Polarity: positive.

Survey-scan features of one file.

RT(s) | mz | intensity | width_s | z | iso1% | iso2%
1048 | 582.562 | 1.7e2 | 12 | - | - | -
1048 | 642.535 | 1.7e2 | 20 | - | - | -
1048 | 579.534 | 1.4e2 | 2 | - | - | -
1048 | 607.562 | 1.4e2 | 27 | - | - | -
1049 | 640.512 | 3.3e2 | 4 | 1 | 54 | -
1049 | 608.573 | 2.6e2 | 52 | 1 | 39 | -
1049 | 554.530 | 1.7e2 | 17 | - | - | -
1049 | 537.483 | 1.5e2 | 15 | - | - | -
1049 | 565.511 | 1.5e2 | 3 | - | - | -
1049 | 600.483 | 1.9e2 | 12 | - | - | -
1049 | 454.357 | 1.8e2 | 9 | - | - | -
1049 | 656.534 | 1.6e2 | 6 | - | - | -
1049 | 532.455 | 1.5e2 | 10 | - | - | -
1049 | 674.606 | 1.4e2 | 10 | - | - | -
1050 | 622.588 | 2.1e2 | 17 | - | - | -
1050 | 700.570 | 1.8e2 | 13 | - | - | -
1050 | 520.454 | 1.8e2 | 19 | - | - | -
1050 | 585.469 | 1.4e2 | 10 | - | - | -
1050 | 596.483 | 2.6e2 | 5 | 1 | 56 | -
1050 | 553.488 | 2.0e2 | 4 | - | - | -
1051 | 580.542 | 2.5e2 | 9 | - | - | -
1051 | 522.472 | 2.4e2 | 81 | 1 | 52 | -
1051 | 632.567 | 2.0e2 | 12 | - | - | -
1051 | 558.460 | 1.4e2 | 21 | - | - | -
1051 | 579.527 | 1.4e2 | 5 | - | - | -
1051 | 552.493 | 3.7e2 | 5 | - | - | -
1051 | 566.526 | 2.7e2 | 18 | 1 | 51 | -
1051 | 568.543 | 1.7e2 | 17 | - | - | -
1051 | 596.580 | 1.6e2 | 5 | - | - | -
1052 | 508.449 | 2.3e2 | 20 | - | - | -
1052 | 468.397 | 1.9e2 | 6 | - | - | -
1052 | 557.433 | 1.7e2 | 14 | - | - | -
1052 | 513.396 | 1.6e2 | 20 | 1 | 52 | -
1052 | 509.446 | 1.5e2 | 4 | - | - | -
1052 | 464.396 | 1.5e2 | 31 | - | - | -
1052 | 593.548 | 1.5e2 | 11 | - | - | -
1052 | 609.571 | 1.4e2 | 9 | - | - | -
1052 | 591.529 | 1.4e2 | 14 | - | - | -
1052 | 567.516 | 1.6e2 | 7 | - | - | -
1052 | 584.475 | 1.5e2 | 4 | - | - | -
1053 | 614.483 | 2.4e2 | 10 | - | - | -
1053 | 650.607 | 1.6e2 | 7 | - | - | -
1053 | 478.418 | 1.5e2 | 3 | - | - | -
1053 | 536.486 | 2.4e2 | 21 | - | - | -
1053 | 656.544 | 1.7e2 | 3 | - | - | -
1054 | 616.545 | 1.7e2 | 29 | - | - | -
1054 | 684.560 | 1.7e2 | 9 | - | - | -
1054 | 628.523 | 1.4e2 | 7 | - | - | -
1054 | 603.523 | 1.4e2 | 6 | - | - | -
1054 | 622.582 | 2.3e2 | 7 | - | - | -
1054 | 506.440 | 1.5e2 | 20 | - | - | -
1055 | 546.463 | 1.8e2 | 10 | - | - | -
1055 | 478.412 | 1.5e2 | 14 | - | - | -
1056 | 102.125 | 2.3e2 | 76 | - | - | -
1056 | 548.488 | 2.0e2 | 4 | - | - | -
1056 | 662.613 | 1.6e2 | 25 | - | - | -
1057 | 401.271 | 2.6e2 | 31 | - | - | -
1057 | 445.302 | 2.2e2 | 14 | - | - | -
1057 | 630.549 | 1.6e2 | 5 | - | - | -
1057 | 357.248 | 2.1e2 | 46 | 1 | 26 | -
1058 | 508.454 | 1.8e2 | 4 | - | - | -
1058 | 531.403 | 1.7e2 | 3 | - | - | -
1058 | 440.337 | 1.6e2 | 3 | - | - | -
1059 | 496.446 | 1.7e2 | 7 | - | - | -
1059 | 628.513 | 1.6e2 | 3 | - | - | -
1060 | 660.601 | 1.6e2 | 51 | - | - | -
1060 | 410.334 | 2.0e2 | 28 | - | - | -
1060 | 644.570 | 1.5e2 | 16 | 1 | 51 | -
1060 | 537.484 | 1.4e2 | 10 | - | - | -
1061 | 700.550 | 2.1e2 | 6 | - | - | -
1061 | 524.489 | 2.0e2 | 3 | - | - | -
1061 | 480.424 | 1.6e2 | 23 | - | - | -
1062 | 622.590 | 2.2e2 | 11 | - | - | -
1062 | 551.501 | 1.4e2 | 15 | - | - | -
1062 | 632.576 | 2.1e2 | 10 | - | - | -
1062 | 510.468 | 1.8e2 | 6 | - | - | -
1062 | 650.616 | 1.6e2 | 8 | 1 | 43 | -
1062 | 563.498 | 1.6e2 | 13 | - | - | -
1062 | 579.533 | 1.5e2 | 9 | - | - | -
1062 | 551.494 | 1.5e2 | 5 | - | - | -
1062 | 571.454 | 1.4e2 | 7 | - | - | -
1063 | 574.500 | 2.0e2 | 9 | - | - | -
1063 | 508.456 | 1.8e2 | 6 | - | - | -
1063 | 542.413 | 1.6e2 | 17 | - | - | -
1063 | 533.451 | 1.5e2 | 21 | - | - | -
1063 | 465.390 | 1.4e2 | 8 | - | - | -
1063 | 524.482 | 2.1e2 | 5 | - | - | -
1063 | 699.562 | 1.6e2 | 6 | - | - | -
1063 | 532.452 | 1.6e2 | 9 | - | - | -
1063 | 684.565 | 1.5e2 | 9 | - | - | -
1063 | 565.516 | 1.5e2 | 7 | - | - | -
1063 | 517.417 | 1.4e2 | 3 | - | - | -
1063 | 598.498 | 1.4e2 | 8 | - | - | -
1064 | 440.351 | 2.4e2 | 5 | - | - | -
1064 | 632.566 | 2.0e2 | 5 | - | - | -
1064 | 596.572 | 2.0e2 | 2 | - | - | -
1064 | 648.600 | 1.8e2 | 23 | - | - | -
1064 | 521.451 | 1.4e2 | 16 | - | - | -
1064 | 576.515 | 2.1e2 | 11 | - | - | -
1064 | 526.404 | 1.6e2 | 13 | - | - | -
1064 | 506.445 | 1.6e2 | 5 | - | - | -
1064 | 605.541 | 1.6e2 | 14 | - | - | -
1064 | 628.522 | 1.6e2 | 6 | - | - | -
1064 | 591.523 | 1.5e2 | 7 | - | - | -
1064 | 424.350 | 1.5e2 | 11 | - | - | -
1064 | 438.368 | 1.5e2 | 4 | - | - | -
1065 | 538.504 | 2.2e2 | 8 | - | - | -
1065 | 636.607 | 2.1e2 | 6 | 1 | 38 | -
1065 | 588.511 | 2.0e2 | 55 | - | - | -
1065 | 602.522 | 1.8e2 | 13 | - | - | -
1065 | 656.545 | 1.6e2 | 9 | - | - | -
1065 | 505.418 | 1.5e2 | 7 | - | - | -
1065 | 492.424 | 1.5e2 | 9 | - | - | -
1065 | 518.440 | 1.5e2 | 5 | - | - | -
1065 | 562.505 | 2.3e2 | 3 | - | - | -
1065 | 620.571 | 2.2e2 | 7 | 1 | 60 | -
1065 | 520.455 | 1.9e2 | 5 | - | - | -
1065 | 672.561 | 1.6e2 | 4 | - | - | -
1065 | 554.536 | 1.6e2 | 6 | - | - | -
1065 | 610.593 | 1.5e2 | 8 | - | - | -
1065 | 577.512 | 1.4e2 | 21 | - | - | -
1065 | 466.408 | 1.4e2 | 17 | - | - | -
1066 | 440.344 | 2.5e2 | 5 | - | - | -
1066 | 580.543 | 2.3e2 | 8 | - | - | -
1066 | 546.469 | 1.8e2 | 31 | - | - | -
1066 | 573.449 | 1.7e2 | 15 | - | - | -
1066 | 494.442 | 1.6e2 | 23 | - | - | -
1066 | 630.557 | 1.6e2 | 5 | 1 | 65 | -
1066 | 507.433 | 1.6e2 | 17 | - | - | -
1066 | 535.467 | 1.6e2 | 41 | - | - | -
1066 | 509.452 | 1.5e2 | 12 | - | - | -
1066 | 549.482 | 1.5e2 | 5 | - | - | -
1067 | 670.555 | 1.6e2 | 2 | - | - | -
1067 | 523.469 | 1.6e2 | 6 | - | - | -
1067 | 441.353 | 1.5e2 | 3 | - | - | -
1067 | 657.533 | 1.4e2 | 5 | - | - | -
1067 | 614.488 | 2.5e2 | 10 | - | - | -
1067 | 624.599 | 1.4e2 | 5 | - | - | -
1068 | 488.799 | 3.7e2 | 2 | - | - | -
1068 | 486.803 | 3.5e2 | 4 | - | - | -
1068 | 527.825 | 2.1e2 | 5 | - | - | -
1068 | 698.571 | 1.6e2 | 3 | - | - | -
1069 | 100.507 | 6.0e2 | 2 | - | - | -
1069 | 449.771 | 5.7e2 | 2 | - | - | -
1069 | 467.782 | 4.8e2 | 2 | - | - | -
1069 | 334.865 | 4.1e2 | 2 | - | - | -
1069 | 453.770 | 3.7e2 | 2 | - | - | -
1069 | 304.873 | 3.1e2 | 2 | - | - | -
1069 | 111.521 | 3.0e2 | 2 | - | - | -
1069 | 142.991 | 2.4e2 | 2 | - | - | -
1069 | 291.844 | 2.1e2 | 3 | - | - | -
1069 | 111.014 | 8.8e2 | 3 | - | - | -
1069 | 190.975 | 6.8e2 | 2 | - | - | -
1069 | 102.506 | 6.4e2 | 2 | - | - | -
1069 | 112.014 | 5.1e2 | 2 | - | - | -
1069 | 192.975 | 4.0e2 | 2 | - | - | -
1069 | 103.506 | 4.0e2 | 2 | - | - | -
1069 | 139.924 | 4.0e2 | 4 | - | - | -
1069 | 152.950 | 3.1e2 | 3 | - | - | -
1069 | 194.973 | 3.1e2 | 2 | - | - | -
1069 | 125.957 | 3.1e2 | 3 | - | - | -
1069 | 139.986 | 2.9e2 | 2 | - | - | -
1069 | 104.505 | 2.9e2 | 2 | - | - | -
1069 | 143.959 | 2.7e2 | 2 | - | - | -
1069 | 287.848 | 2.6e2 | 2 | - | - | -
1069 | 312.877 | 2.2e2 | 2 | - | - | -
1070 | 141.920 | 4.7e2 | 3 | - | - | -
1070 | 180.949 | 4.5e2 | 3 | - | - | -
1070 | 143.919 | 3.4e2 | 2 | - | - | -
1070 | 241.879 | 3.0e2 | 5 | - | - | -
1070 | 182.952 | 5.8e2 | 3 | - | - | -
1070 | 223.984 | 2.7e2 | 4 | - | - | -
1070 | 146.980 | 1.9e2 | 4 | - | - | -
1071 | 172.952 | 7.0e2 | 3 | - | - | -
1071 | 131.928 | 4.2e2 | 3 | - | - | -
1071 | 300.883 | 1.6e2 | 5 | - | - | -
1073 | 149.951 | 3.3e2 | 11 | 1 | 8 | -
1073 | 153.951 | 1.6e2 | 9 | - | - | -
1074 | 182.978 | 5.9e2 | 15 | - | - | -
1074 | 110.015 | 4.7e2 | 14 | - | - | -
1074 | 128.950 | 2.8e2 | 18 | - | - | -
1075 | 158.956 | 7.0e2 | 18 | - | - | -
1075 | 130.964 | 3.6e2 | 18 | 1 | 10 | -
1075 | 151.950 | 1.9e2 | 10 | - | - | -
1075 | 295.873 | 1.8e2 | 8 | - | - | -
1075 | 299.884 | 1.7e2 | 5 | - | - | -
1075 | 303.874 | 1.5e2 | 11 | - | - | -
1076 | 154.986 | 4.5e2 | 16 | - | - | -
1076 | 111.974 | 2.1e2 | 17 | - | - | -
1076 | 142.960 | 1.6e2 | 21 | - | - | -
1076 | 299.880 | 1.5e2 | 6 | - | - | -
1076 | 141.951 | 9.6e2 | 33 | - | - | -
1077 | 258.877 | 3.6e2 | 16 | 1 | 29 | -
1077 | 139.963 | 1.6e2 | 18 | - | - | -
1077 | 408.771 | 1.5e2 | 15 | - | - | -
1079 | 113.957 | 8.2e2 | 29 | - | - | -
1079 | 287.879 | 4.2e2 | 10 | 1 | 15 | -
1079 | 159.966 | 1.8e2 | 19 | - | - | -
1081 | 363.777 | 1.5e2 | 15 | - | - | -
1082 | 246.856 | 3.0e2 | 16 | - | - | -
